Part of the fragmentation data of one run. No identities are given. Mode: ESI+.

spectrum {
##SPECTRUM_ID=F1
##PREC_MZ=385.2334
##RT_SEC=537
Ion m/z	INTENSITY
111.118	10
121.100	11
123.117	9
129.068	21
130.083	10
132.064	41
135.116	14
143.085	12
145.104	13
151.082	11
175.145	12
187.145	14
211.064	11
213.165	11
215.144	9
292.266	9
315.233	10
322.311	18
352.221	10
365.215	11
383.218	48
385.232	100
}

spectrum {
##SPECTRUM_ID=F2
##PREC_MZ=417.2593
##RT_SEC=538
Ion m/z	INTENSITY
106.050	11
109.100	11
119.087	10
121.103	14
135.079	11
141.066	12
143.085	10
145.102	9
165.092	10
173.128	11
201.158	10
246.190	9
273.128	13
355.268	11
357.241	15
384.320	11
384.905	9
385.328	10
398.320	13
401.350	13
415.298	10
417.258	100
}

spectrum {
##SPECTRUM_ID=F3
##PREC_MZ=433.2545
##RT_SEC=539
Ion m/z	INTENSITY
109.104	13
141.065	27
142.082	7
147.113	10
157.101	8
158.078	7
165.091	19
175.147	7
185.133	8
191.104	7
255.212	10
273.220	10
274.223	8
331.224	20
355.223	9
371.216	7
371.335	7
373.231	10
375.252	7
415.329	7
431.250	8
433.255	100
}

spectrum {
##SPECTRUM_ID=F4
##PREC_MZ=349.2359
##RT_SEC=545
Ion m/z	INTENSITY
117.068	8
121.101	11
130.064	8
131.080	7
134.065	7
137.093	8
139.012	7
157.107	9
158.994	10
165.091	41
172.115	9
173.101	11
173.132	9
189.022	7
200.095	7
243.997	7
245.228	8
247.114	8
259.041	8
267.168	7
327.171	9
349.232	100
}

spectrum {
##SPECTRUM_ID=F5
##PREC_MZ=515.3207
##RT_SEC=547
Ion m/z	INTENSITY
103.040	4
105.067	3
110.033	2
113.059	3
119.084	2
121.104	2
135.112	2
137.046	100
137.097	2
138.047	12
147.114	3
161.131	3
185.132	2
189.127	2
197.061	2
243.205	3
270.196	2
275.156	2
301.252	5
413.370	2
513.352	5
515.326	16
}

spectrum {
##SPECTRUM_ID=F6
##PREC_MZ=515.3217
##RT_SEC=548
Ion m/z	INTENSITY
93.069	2
103.041	2
105.073	1
110.035	2
113.059	2
119.037	2
121.099	2
133.099	2
137.046	100
138.046	8
143.087	2
157.098	2
161.128	2
163.146	2
171.117	2
301.246	2
361.284	1
473.314	1
495.334	1
513.333	2
513.365	2
515.323	18
}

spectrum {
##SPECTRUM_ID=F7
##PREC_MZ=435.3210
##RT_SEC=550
Ion m/z	INTENSITY
97.066	2
105.071	2
109.101	2
113.060	3
114.092	6
118.049	2
121.100	2
133.105	2
141.066	54
142.070	5
142.087	6
147.115	3
149.133	2
158.082	3
160.097	21
163.146	2
165.090	3
255.212	2
373.239	2
433.258	5
433.313	2
435.321	100
}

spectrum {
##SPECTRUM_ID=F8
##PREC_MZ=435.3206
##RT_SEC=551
Ion m/z	INTENSITY
112.076	3
114.067	4
114.091	9
115.096	3
118.048	6
141.066	62
142.069	5
142.086	6
147.116	3
149.135	3
159.116	3
160.097	25
161.100	4
165.091	7
255.210	3
273.224	3
334.273	4
355.222	5
373.230	3
433.255	11
433.299	4
435.321	100
}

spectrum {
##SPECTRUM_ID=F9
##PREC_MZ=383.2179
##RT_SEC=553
Ion m/z	INTENSITY
97.065	20
98.975	12
105.070	16
107.084	17
119.085	15
121.102	25
122.098	17
123.081	16
132.065	100
135.115	26
145.099	16
155.072	21
175.143	14
187.155	16
189.162	17
227.178	12
249.221	16
271.207	13
282.280	13
299.140	14
303.263	15
383.217	41
}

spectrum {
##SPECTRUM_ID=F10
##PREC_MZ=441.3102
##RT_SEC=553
Ion m/z	INTENSITY
95.060	9
95.085	7
98.060	9
109.101	6
116.073	7
119.088	6
121.101	6
131.085	9
134.081	5
141.066	100
142.069	10
160.095	5
162.076	27
165.092	15
174.112	5
187.145	8
193.158	6
199.117	5
203.180	7
382.308	7
425.338	5
441.310	89
}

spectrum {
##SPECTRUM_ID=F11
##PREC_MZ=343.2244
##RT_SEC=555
Ion m/z	INTENSITY
98.974	10
105.071	11
109.102	17
117.070	15
119.083	10
120.088	10
123.115	16
128.061	11
129.067	18
133.101	10
135.081	10
137.098	11
143.082	13
159.119	10
167.086	11
169.102	14
175.154	13
181.100	14
223.084	11
325.212	12
341.211	10
343.226	100
}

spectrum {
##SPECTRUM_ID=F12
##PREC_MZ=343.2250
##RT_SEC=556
Ion m/z	INTENSITY
91.054	8
105.071	10
107.083	8
119.084	8
121.102	7
129.075	8
131.086	14
141.069	10
143.084	8
146.102	11
155.085	9
156.088	9
157.099	12
164.079	9
169.100	14
175.144	7
179.084	8
183.117	12
211.111	8
223.077	12
322.075	7
343.224	100
}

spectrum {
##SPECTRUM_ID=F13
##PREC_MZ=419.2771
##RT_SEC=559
Ion m/z	INTENSITY
107.091	10
121.027	10
123.120	10
131.084	11
147.080	10
147.108	9
165.092	13
173.133	12
203.180	11
294.132	11
317.183	12
341.181	11
350.308	9
353.196	8
359.256	16
360.263	15
361.268	15
370.310	19
387.335	12
401.256	11
417.257	27
419.276	100
}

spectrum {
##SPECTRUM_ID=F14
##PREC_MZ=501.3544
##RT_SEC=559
Ion m/z	INTENSITY
107.050	2
141.066	3
147.045	3
159.077	2
160.073	3
165.055	9
178.085	4
179.087	2
183.076	2
184.071	3
195.139	2
208.062	2
223.172	2
224.092	16
231.132	2
340.296	4
415.331	13
416.326	3
432.357	6
433.364	2
499.373	7
501.354	100
}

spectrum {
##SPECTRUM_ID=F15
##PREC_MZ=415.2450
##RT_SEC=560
Ion m/z	INTENSITY
107.085	10
109.101	8
119.087	11
123.116	8
135.119	8
137.097	8
142.086	46
147.115	11
160.097	90
161.100	18
161.133	8
165.090	13
171.115	8
215.141	8
313.212	53
314.215	11
337.215	22
355.223	10
356.300	8
359.261	11
398.344	8
415.246	100
}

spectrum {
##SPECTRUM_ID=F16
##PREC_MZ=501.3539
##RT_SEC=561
Ion m/z	INTENSITY
119.048	5
123.043	3
136.075	4
147.044	7
151.103	2
160.078	5
161.134	3
165.055	11
166.061	3
171.119	2
178.086	9
184.072	4
224.091	30
225.094	4
357.290	2
400.330	2
415.330	8
416.339	5
432.356	4
442.338	3
499.373	13
501.354	100
}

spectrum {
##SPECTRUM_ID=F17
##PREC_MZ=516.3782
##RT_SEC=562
Ion m/z	INTENSITY
95.061	3
109.103	3
112.087	5
119.088	4
136.061	3
137.046	5
154.097	7
180.098	4
240.124	3
303.267	3
397.322	11
398.320	6
415.333	3
456.354	3
457.340	23
458.341	8
474.368	13
475.368	6
497.324	11
498.328	4
500.370	5
516.379	100
}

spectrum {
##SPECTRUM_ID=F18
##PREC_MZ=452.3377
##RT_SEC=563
Ion m/z	INTENSITY
109.102	1
114.055	26
115.058	1
119.087	1
128.106	1
130.086	2
132.066	58
133.069	6
156.065	6
157.071	1
174.076	100
174.110	1
175.079	9
303.269	1
348.289	1
392.317	2
452.338	3
}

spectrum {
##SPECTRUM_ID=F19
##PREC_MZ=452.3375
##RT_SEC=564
Ion m/z	INTENSITY
107.085	1
114.055	34
115.058	2
121.100	2
128.106	5
130.087	2
132.066	72
133.069	5
156.065	7
161.135	1
174.076	100
174.112	6
175.079	11
175.117	1
205.114	1
303.267	2
332.298	2
348.289	2
349.294	1
374.312	1
392.314	2
452.333	4
}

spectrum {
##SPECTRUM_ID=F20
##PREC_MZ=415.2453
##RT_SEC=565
Ion m/z	INTENSITY
95.085	23
105.070	21
121.102	24
122.105	23
130.076	20
135.117	20
142.086	26
145.106	24
147.117	32
160.097	50
161.133	24
165.091	22
173.129	24
177.163	21
187.146	18
213.160	18
255.208	17
356.299	20
359.254	18
398.303	19
400.321	22
415.247	100
}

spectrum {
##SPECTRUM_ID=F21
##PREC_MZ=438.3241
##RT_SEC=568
Ion m/z	INTENSITY
105.068	2
112.076	4
114.092	55
115.095	3
116.071	3
118.050	48
119.052	4
132.101	13
133.103	2
141.066	37
158.082	8
159.084	4
160.061	41
160.097	100
161.065	2
161.100	11
162.078	3
162.103	3
165.090	4
174.102	2
199.149	3
396.338	5
}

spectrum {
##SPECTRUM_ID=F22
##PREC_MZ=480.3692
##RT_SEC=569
Ion m/z	INTENSITY
101.059	3
109.102	4
123.118	3
124.076	4
137.134	3
142.087	71
143.090	3
149.096	5
160.097	31
161.099	4
165.091	47
166.095	7
177.092	5
184.096	9
191.106	6
202.108	100
203.110	13
205.123	7
217.124	3
231.138	3
425.342	5
480.368	9
}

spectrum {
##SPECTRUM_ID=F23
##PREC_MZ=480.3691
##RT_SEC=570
Ion m/z	INTENSITY
101.059	5
109.102	7
123.117	5
124.077	5
142.087	88
143.089	5
149.097	5
160.097	36
163.111	4
165.091	66
166.094	10
177.092	7
184.097	8
191.107	7
202.108	100
203.109	16
205.122	14
217.123	5
219.138	4
231.139	8
425.340	6
480.369	5
}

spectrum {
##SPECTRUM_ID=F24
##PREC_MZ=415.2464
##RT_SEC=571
Ion m/z	INTENSITY
93.073	14
105.069	16
113.062	14
114.065	50
117.068	16
119.088	17
121.099	14
123.115	14
131.086	31
132.067	19
133.101	21
134.098	17
141.065	40
145.105	14
147.119	22
165.091	15
217.202	15
227.183	13
301.254	22
313.213	37
400.322	25
415.244	100
}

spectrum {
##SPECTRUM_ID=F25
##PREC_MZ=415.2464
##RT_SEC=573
Ion m/z	INTENSITY
109.101	24
114.067	27
116.071	15
117.072	13
121.101	18
123.116	12
132.067	29
132.093	14
135.116	20
137.047	26
141.067	22
143.086	15
145.103	22
147.082	13
160.098	19
191.107	18
313.215	35
349.226	12
355.228	17
400.320	16
413.263	12
415.247	100
}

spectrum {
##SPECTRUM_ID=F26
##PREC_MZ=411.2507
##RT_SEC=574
Ion m/z	INTENSITY
100.080	10
105.070	10
114.055	12
114.091	9
132.066	100
133.100	14
147.120	8
160.097	23
163.155	8
164.079	10
173.094	11
183.115	8
199.110	10
201.168	18
233.114	10
313.205	11
353.201	9
374.358	13
375.289	8
409.234	12
409.294	9
411.251	42
}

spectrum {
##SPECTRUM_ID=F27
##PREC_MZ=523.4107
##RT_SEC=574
Ion m/z	INTENSITY
107.087	10
114.090	8
116.071	9
128.107	43
132.101	22
149.136	8
174.113	29
176.146	8
199.145	19
201.163	8
203.101	9
203.140	19
205.141	8
206.092	31
245.115	11
245.150	100
245.180	8
246.154	19
273.148	9
343.301	8
364.318	30
482.377	10
}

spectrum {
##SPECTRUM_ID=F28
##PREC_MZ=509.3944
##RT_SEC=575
Ion m/z	INTENSITY
121.100	13
123.079	10
126.055	18
132.102	59
133.104	16
143.118	31
144.067	12
165.093	14
172.062	24
174.111	19
184.075	10
185.128	55
189.124	30
190.072	12
231.135	100
232.082	30
232.135	21
350.306	11
362.301	10
429.318	19
450.335	11
469.289	12
}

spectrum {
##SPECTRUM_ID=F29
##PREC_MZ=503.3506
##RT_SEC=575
Ion m/z	INTENSITY
95.085	2
109.102	2
119.086	2
121.065	2
121.102	3
123.055	3
131.088	2
141.066	28
145.102	2
147.044	3
165.055	4
173.132	2
178.086	4
224.092	10
302.280	2
303.267	2
368.330	2
443.325	2
444.328	2
485.335	3
501.356	22
503.349	100
}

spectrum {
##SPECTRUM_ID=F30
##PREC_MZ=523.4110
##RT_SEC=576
Ion m/z	INTENSITY
128.107	27
132.103	31
150.057	8
157.133	8
170.119	12
174.112	27
175.113	9
187.148	11
199.145	45
201.160	19
203.142	12
204.141	8
206.092	26
227.142	8
243.171	33
244.174	13
245.151	100
246.153	19
273.181	10
303.265	9
364.319	22
365.327	10
}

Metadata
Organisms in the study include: Homo sapiens, Rattus norvegicus
MS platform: maXis
Preparation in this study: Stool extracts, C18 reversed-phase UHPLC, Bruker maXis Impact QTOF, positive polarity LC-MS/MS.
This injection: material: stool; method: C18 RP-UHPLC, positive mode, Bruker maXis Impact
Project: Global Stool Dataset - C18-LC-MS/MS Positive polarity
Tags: Stool
